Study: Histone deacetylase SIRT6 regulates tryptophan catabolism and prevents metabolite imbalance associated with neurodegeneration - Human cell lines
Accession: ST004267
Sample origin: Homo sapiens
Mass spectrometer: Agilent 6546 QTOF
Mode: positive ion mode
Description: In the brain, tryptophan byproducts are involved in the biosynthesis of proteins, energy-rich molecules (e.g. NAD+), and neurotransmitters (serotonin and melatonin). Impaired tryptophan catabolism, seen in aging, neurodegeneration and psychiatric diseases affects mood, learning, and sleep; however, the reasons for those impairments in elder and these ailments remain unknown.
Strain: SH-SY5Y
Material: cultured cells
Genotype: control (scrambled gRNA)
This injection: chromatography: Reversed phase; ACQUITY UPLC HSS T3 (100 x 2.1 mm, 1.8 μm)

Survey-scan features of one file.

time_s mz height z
409 844.582 2.1e4 -
409 833.953 2.0e4 -
409 825.810 2.0e4 -
409 834.092 2.0e4 -
409 912.252 2.0e4 -
409 782.218 2.0e4 -
409 717.349 2.0e4 -
409 715.211 2.0e4 -
409 715.642 1.9e4 -
409 972.442 1.9e4 3
409 641.575 1.9e4 -
409 552.840 1.8e4 -
409 552.172 1.8e4 -
409 782.791 1.8e4 -
409 833.808 1.6e4 -
409 715.784 1.6e4 -
409 921.070 1.6e4 -
409 844.414 1.6e4 -
409 963.611 1.6e4 -
409 859.459 1.5e4 -
409 833.666 1.4e4 -
410 344.181 6.4e4 -
410 295.165 4.9e4 -
410 700.080 2.9e4 -
410 700.224 2.7e4 -
410 816.594 2.3e4 3
410 816.758 2.1e4 -
410 922.074 2.0e4 -
410 228.662 1.4e4 -
411 223.141 1.1e5 -
411 201.159 1.0e5 -
411 542.244 4.3e4 -
411 859.891 2.9e4 -
411 841.415 2.7e4 -
411 860.178 2.6e4 -
411 860.035 2.4e4 -
411 841.582 2.4e4 -
411 860.320 2.4e4 -
411 859.748 2.3e4 -
411 859.604 1.8e4 -
